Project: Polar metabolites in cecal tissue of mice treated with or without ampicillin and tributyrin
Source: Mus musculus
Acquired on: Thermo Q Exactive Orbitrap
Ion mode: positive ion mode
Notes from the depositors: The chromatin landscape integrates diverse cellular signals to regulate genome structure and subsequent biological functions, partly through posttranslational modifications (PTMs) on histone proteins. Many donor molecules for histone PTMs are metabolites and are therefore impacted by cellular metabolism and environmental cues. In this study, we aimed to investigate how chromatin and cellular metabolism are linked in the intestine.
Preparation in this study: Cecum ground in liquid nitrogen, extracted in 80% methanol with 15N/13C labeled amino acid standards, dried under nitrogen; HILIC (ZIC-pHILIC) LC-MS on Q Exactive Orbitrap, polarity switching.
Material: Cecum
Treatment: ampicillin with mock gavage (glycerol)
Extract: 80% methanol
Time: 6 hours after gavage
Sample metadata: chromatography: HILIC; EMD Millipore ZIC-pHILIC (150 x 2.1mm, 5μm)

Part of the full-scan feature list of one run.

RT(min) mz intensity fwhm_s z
7.05 549.321 1.1e5 58 -
7.05 736.457 1.1e5 28 -
7.05 554.334 8.3e4 13 2
7.08 148.043 8.4e5 17 1
7.08 115.069 3.1e5 13 -
7.08 180.045 7.5e4 21 -
7.08 771.213 2.9e5 22 1
7.08 690.338 2.4e5 55 1
7.08 540.320 1.1e5 21 -
7.08 477.176 7.9e4 19 -
7.08 526.259 7.5e4 19 1
7.08 734.440 7.4e4 26 1
7.08 562.333 7.2e4 30 2
7.11 176.038 3.2e5 21 -
7.11 72.968 2.5e5 17 -
7.11 188.092 1.3e5 39 -
7.11 152.050 1.3e5 13 -
7.11 247.111 8.6e4 32 -
7.11 147.113 8.5e4 17 -
7.11 548.317 1.7e5 26 -
7.11 521.130 8.4e4 15 1
7.11 801.396 8.0e4 39 1
7.14 144.065 5.1e5 24 -
7.14 257.113 3.7e5 17 1
7.14 379.207 8.8e4 22 -
7.14 58.065 7.8e4 9 -
7.14 139.087 6.9e4 137 -
7.14 594.254 2.0e5 45 -
7.14 540.822 7.6e4 17 -
7.17 261.090 1.3e5 20 -
7.17 206.102 9.6e4 24 -
7.17 267.961 9.1e4 15 -
7.17 548.819 1.1e5 24 -
7.17 823.395 7.9e4 19 1
7.17 506.236 7.5e4 19 1
7.17 466.291 7.2e4 39 1
7.20 160.097 3.4e5 55 -
7.20 272.096 2.9e5 13 -
7.20 137.059 2.2e5 20 -
7.20 61.029 1.3e5 17 -
7.20 195.088 7.4e4 28 -
7.21 461.181 4.1e5 21 1
7.21 692.342 1.5e5 32 1
7.23 294.100 2.4e5 20 -
7.23 73.028 1.3e5 19 -
7.23 290.124 7.8e4 24 -
7.23 61.028 7.6e4 17 -
7.23 117.066 7.2e4 39 -
7.24 452.312 4.0e5 49 1
7.24 543.187 2.2e5 17 1
7.24 487.176 7.4e4 19 1
7.26 100.039 1.6e5 20 -
7.26 57.034 1.4e5 19 -
7.26 85.028 1.4e5 19 -
7.26 57.033 1.1e5 13 -
7.26 245.150 7.6e4 7 -
7.29 178.072 8.6e4 19 -
7.29 69.033 7.2e4 19 -
7.30 460.276 5.5e5 21 1
7.30 463.161 1.2e5 17 1
7.30 469.182 7.6e4 19 -
7.32 72.968 5.8e5 19 -
7.32 258.108 4.3e5 19 -
7.32 59.061 2.9e5 114 -
7.32 351.017 2.3e5 26 -
7.33 699.226 2.9e5 17 1
7.36 381.163 5.0e5 13 -
7.36 112.050 4.8e5 22 -
7.36 170.081 1.8e5 73 -
7.36 114.026 1.4e5 15 -
7.36 289.176 1.3e5 21 -
7.36 669.356 1.8e5 17 1
7.36 611.266 7.1e4 15 1
7.39 371.167 5.3e5 13 1
7.39 350.117 2.1e5 19 -
7.39 110.060 1.7e5 21 -
7.39 86.071 1.1e5 9 -
7.39 168.065 9.6e4 30 -
7.39 234.134 8.0e4 7 -
7.39 367.141 7.5e4 13 -
7.39 503.118 4.3e5 19 1
7.42 228.122 4.1e5 13 -
7.42 368.137 2.3e5 15 -
7.42 155.093 1.4e5 13 -
7.42 247.107 1.3e5 19 -
7.42 186.076 1.1e5 19 -
7.42 325.139 9.3e4 34 -
7.42 544.312 9.2e4 17 -
7.45 143.082 3.2e5 21 -
7.45 163.133 3.2e5 180 -
7.45 140.054 2.8e5 19 -
7.45 114.106 2.0e5 15 -
7.45 136.048 1.8e5 15 -
7.45 172.097 1.6e5 69 -
7.45 307.143 1.4e5 9 -
7.45 180.138 9.3e4 7 -
7.45 214.107 9.0e4 22 -
7.45 152.022 7.6e4 17 -
7.45 597.287 2.9e5 17 1
7.45 464.283 1.0e5 17 1
7.48 325.154 2.7e5 21 -
7.48 72.969 2.5e5 7 -
7.48 352.198 1.5e5 21 -
7.49 507.114 3.2e5 17 1
7.51 202.107 1.9e5 34 -
7.51 112.039 1.6e5 15 -
7.52 632.172 4.5e5 11 1
7.54 145.134 1.8e5 17 -
7.54 152.047 1.6e5 15 -
7.54 256.166 9.1e4 22 -
7.54 210.114 8.6e4 15 -
7.54 62.060 8.3e4 19 -
7.54 157.097 7.4e4 28 -
7.55 546.193 1.8e5 13 1
7.57 257.113 3.2e5 17 -
7.57 180.102 1.2e5 35 -
7.57 196.097 8.0e4 22 -
7.57 231.170 7.7e4 24 -
7.57 225.123 7.3e4 21 -
7.58 541.095 1.4e5 17 1
7.58 450.296 1.1e5 60 -
7.58 556.283 1.1e5 9 1
7.58 557.069 1.1e5 19 1
7.60 181.053 2.7e5 17 -
7.60 400.269 2.4e5 17 -
7.60 105.066 1.8e5 17 -
7.60 224.120 1.7e5 13 -
7.60 140.038 1.4e5 13 -
7.60 274.140 9.1e4 21 -
7.60 311.160 7.5e4 26 -
7.61 740.222 2.6e5 13 1
7.64 267.174 2.0e5 17 -
7.64 127.039 9.1e4 17 -
7.64 191.077 7.5e4 13 -
7.64 468.307 1.5e5 60 1
7.67 392.221 2.2e5 15 1
7.67 55.054 8.5e4 17 -
7.67 226.180 8.5e4 30 -
7.67 154.086 8.2e4 19 -
7.67 686.315 6.2e5 11 1
7.67 465.206 2.9e5 13 1
7.67 654.243 1.8e5 13 1
7.67 481.180 1.1e5 13 1
7.67 684.357 9.1e4 21 1
7.67 702.289 8.7e4 11 1
7.70 196.133 7.8e5 21 1
7.70 146.118 5.6e5 21 1
7.70 144.982 3.9e5 30 -
7.70 260.072 3.3e5 17 1
7.70 433.134 3.2e5 15 1
7.70 433.204 1.0e5 15 -
7.70 410.232 8.5e4 11 -
7.70 204.087 8.0e4 24 -
7.70 463.222 1.9e5 13 1
7.70 676.294 1.3e5 17 1
7.70 471.090 9.4e4 17 1
7.70 519.205 7.4e4 9 -
7.73 126.066 7.9e5 17 1
7.73 90.055 6.5e5 169 -
7.73 314.092 3.6e5 17 1
7.73 242.113 3.6e5 15 -
7.73 138.055 3.2e5 21 -
7.73 189.123 3.0e5 23 1
7.73 244.098 2.7e5 17 -
7.73 146.980 1.7e5 28 -
7.73 184.118 1.6e5 13 -
7.73 169.134 1.4e5 23 -
7.73 244.191 1.2e5 34 -
7.73 228.196 1.1e5 32 -
7.73 158.081 1.1e5 24 -
7.73 231.134 8.4e4 34 -
7.73 233.113 8.0e4 17 -
7.73 137.081 7.9e4 8 -
7.73 411.216 7.1e4 17 -
7.73 189.069 7.0e4 11 -
7.73 455.116 3.0e5 17 1
7.73 617.234 1.9e5 13 1
7.76 59.061 3.2e5 32 -
7.76 150.034 3.0e5 15 -
7.76 185.128 1.3e5 25 -
7.76 254.139 9.1e4 23 -
7.76 387.181 7.7e4 9 -
7.76 273.144 7.4e4 17 -
7.79 189.073 1.5e5 15 -
7.79 271.092 8.5e4 17 -
7.80 624.286 1.1e5 21 1
7.82 143.118 2.8e5 21 -
7.82 276.181 2.8e5 19 -
7.83 539.323 1.1e5 29 -
7.86 215.139 4.8e5 44 -
7.86 209.102 3.5e5 15 1
7.86 83.060 3.5e5 17 -
7.86 119.089 2.4e5 58 -
7.86 226.128 1.2e5 15 -
7.86 274.165 8.7e4 21 -
7.89 102.128 2.9e5 105 -
7.89 174.149 2.6e5 19 1
7.89 207.113 1.7e5 13 -
7.89 176.128 1.2e5 25 -
7.89 116.143 7.4e4 17 -
7.92 129.102 2.6e5 23 -
7.92 120.102 2.6e5 12 -
7.92 158.092 2.6e5 19 -
7.92 209.092 9.7e4 25 -
7.92 365.192 8.8e4 25 -
7.95 102.066 7.4e5 27 -
7.95 173.128 2.9e5 34 -
7.95 72.969 1.8e5 13 -
7.95 231.084 1.2e5 15 -
7.95 182.081 7.0e4 25 -
7.98 114.091 2.9e5 10 -
7.99 569.292 5.4e5 19 1
8.02 139.098 3.1e5 67 -
8.02 113.034 1.1e5 23 -
8.02 85.028 9.1e4 12 -
8.05 62.037 3.8e5 17 -
8.05 291.049 1.8e5 15 -
8.05 253.093 1.7e5 17 1
8.05 275.075 1.3e5 17 -
8.05 230.139 1.1e5 23 -
8.05 505.179 8.7e4 13 1
8.08 325.139 1.3e5 19 -
8.08 70.065 7.5e4 12 -
8.14 84.081 3.3e5 21 -
8.15 480.278 1.3e5 42 1
8.15 516.299 8.9e4 27 1
8.18 152.057 9.7e4 17 -
8.18 695.378 6.5e5 25 1
8.18 462.269 9.9e4 23 1
8.18 498.289 9.3e4 23 -
8.21 253.118 1.3e5 23 -
8.21 217.118 9.6e4 42 -
8.24 226.082 1.5e5 15 -
8.24 58.065 1.3e5 23 -
8.24 117.102 9.7e4 55 -
8.24 115.086 9.2e4 34 -
8.25 461.254 1.5e5 19 -
8.25 706.338 7.4e4 61 -
8.27 72.970 2.7e5 27 -
8.27 146.117 1.7e5 21 -
8.27 213.087 1.2e5 17 -
8.27 240.098 1.1e5 13 -
8.28 485.119 1.9e5 19 1
8.28 649.330 7.5e4 42 -
8.30 146.081 3.2e5 28 -
8.30 274.140 2.3e5 17 -
8.30 174.112 1.8e5 40 -
8.30 182.104 1.8e5 21 -
8.30 276.108 9.9e4 13 -
8.30 355.172 8.1e4 17 -
8.30 185.092 8.0e4 26 -
8.31 671.370 1.2e5 23 2
8.34 295.066 3.3e5 15 1
8.34 307.151 2.5e5 21 -
8.34 156.102 1.7e5 21 -
8.34 200.092 1.0e5 19 -
8.34 324.155 8.0e4 19 -
8.34 171.186 7.5e4 74 -
8.37 134.081 4.2e5 13 -
8.37 219.134 3.7e5 30 1
8.37 178.072 2.6e5 15 -
8.37 200.054 1.6e5 17 -
8.37 95.060 1.3e5 140 -
8.37 169.061 1.3e5 28 -
8.37 103.086 1.2e5 47 -
8.37 231.134 1.0e5 23 -
8.37 326.146 8.2e4 9 -
8.37 161.092 8.0e4 17 -
8.37 780.388 5.5e5 23 1
8.40 218.102 2.1e5 34 -
8.40 58.065 2.0e5 6 -
8.40 188.092 1.6e5 32 -
8.40 154.061 1.2e5 23 -
8.40 188.128 1.1e5 49 -
8.40 186.112 1.1e5 32 -
8.40 269.161 9.2e4 36 -
8.40 154.072 7.6e4 15 -
8.40 178.086 7.0e4 21 -
8.40 100.050 7.0e4 93 -
8.40 611.267 6.1e5 17 1
8.40 495.239 1.1e5 17 -
8.43 194.118 2.7e5 53 -
8.43 128.070 2.5e5 42 -
8.43 189.123 2.5e5 25 -
8.43 242.158 2.0e5 63 -
8.43 225.123 1.3e5 17 -
8.43 202.107 8.5e4 40 -
8.43 531.310 2.1e5 17 1
8.43 661.138 8.8e4 15 1
8.46 166.072 5.0e5 17 -
8.46 170.081 2.9e5 28 -
8.46 311.160 1.4e5 21 -
8.46 214.099 7.2e4 32 -
8.47 684.356 1.7e5 32 1
8.47 583.255 7.7e4 28 1
8.49 105.074 4.5e5 57 -
8.50 541.074 4.4e5 19 1
8.50 525.100 4.2e5 15 1
8.50 656.182 1.2e5 28 -
8.50 496.304 1.1e5 21 1
8.52 90.055 8.6e5 40 -
8.52 395.202 3.5e5 23 -
8.52 259.129 2.6e5 21 -
8.52 240.142 1.4e5 45 -
8.52 256.165 1.0e5 47 -
8.52 219.170 8.8e4 11 -
8.52 139.086 6.9e4 28 -
8.55 203.103 4.1e5 21 -
8.55 200.128 3.1e5 26 -
8.55 210.076 2.2e5 23 -
8.55 143.118 1.8e5 28 -
8.55 224.139 1.7e5 19 -
8.55 116.143 1.4e5 19 -
8.55 108.048 1.1e5 23 -
8.55 156.077 8.2e4 28 -
8.55 142.086 7.9e4 44 -
8.56 606.182 2.6e5 15 1
8.56 484.302 2.0e5 47 1
8.56 653.171 1.9e5 17 1
8.56 446.294 7.7e4 25 -
8.59 200.176 3.5e5 19 -
8.59 192.065 2.6e5 23 -
8.59 114.055 2.3e5 30 -
8.59 245.059 2.0e5 38 -
8.59 148.060 1.1e5 42 -
8.59 70.065 6.9e4 23 -
8.62 134.081 5.6e5 40 1
8.62 182.027 3.3e5 19 -
8.62 164.092 2.0e5 26 -
8.62 155.118 1.2e5 21 -
8.62 176.092 1.0e5 23 -
8.65 106.086 4.1e5 23 -
8.65 276.196 3.8e5 53 -
8.65 207.080 9.4e4 17 -
8.65 342.202 8.3e4 47 -
8.68 104.107 8.2e5 55 1
8.68 139.123 5.6e5 15 1
8.68 168.066 3.2e5 23 -
8.68 157.170 2.8e5 57 -
8.68 112.087 1.7e5 179 -
8.68 172.097 1.5e5 55 -
8.68 408.186 1.4e5 36 -
8.68 182.118 1.4e5 17 -
8.68 147.065 9.0e4 19 -
8.68 226.180 8.2e4 49 -
8.68 180.102 8.2e4 23 -
8.68 88.050 8.0e4 53 -
8.68 96.044 7.7e4 93 -
8.68 89.071 7.4e4 46 -
8.71 158.081 5.1e5 47 1
8.71 85.028 2.4e5 8 -
8.71 186.076 2.1e5 21 -
8.71 130.050 1.3e5 30 -
8.71 127.086 1.0e5 106 -
8.71 164.074 7.2e4 17 -
8.72 647.343 8.2e4 25 1
8.74 72.971 2.8e5 10 -
8.74 244.191 1.4e5 53 -
8.74 277.199 8.6e4 45 -
8.78 90.091 7.4e5 99 -
8.78 132.065 5.7e5 13 -
8.78 232.118 5.5e5 25 1
8.78 160.097 1.6e5 42 -
8.78 231.112 7.3e4 11 -
8.78 260.149 7.1e4 19 -
8.78 591.354 1.1e5 27 1
8.78 490.338 8.9e4 17 1
8.81 58.065 6.5e5 11 -
8.81 136.112 5.7e5 21 1
8.81 144.982 5.4e5 51 -
8.81 114.091 5.0e5 55 -
8.81 106.086 4.6e5 15 -
8.81 163.133 3.3e5 61 1
8.81 191.085 2.4e5 15 -
8.81 129.138 1.4e5 84 -
8.81 158.154 1.3e5 46 -
8.81 155.107 8.8e4 40 -
8.81 80.049 8.8e4 38 -
8.81 455.189 7.9e5 11 1
8.81 512.268 7.4e4 21 -
8.84 260.161 4.8e5 40 -
8.84 72.970 4.2e5 9 -
8.84 212.103 3.0e5 11 -
8.84 226.082 2.6e5 25 -
8.84 113.047 1.4e5 15 -
8.84 102.055 1.0e5 53 -
8.84 86.032 8.7e4 17 -
8.84 204.044 8.4e4 17 -
8.84 258.170 7.4e4 15 -
8.84 278.160 7.3e4 17 -
8.84 101.107 6.9e4 57 -
8.84 439.186 1.5e5 14 -
8.87 287.127 2.6e5 15 -
8.87 88.021 2.2e5 10 -
8.87 150.077 1.8e5 21 -
8.87 129.066 1.7e5 25 -
8.87 222.020 1.7e5 19 -
8.87 191.111 1.3e5 57 -
8.87 206.045 1.2e5 15 -
8.87 59.072 1.2e5 11 -
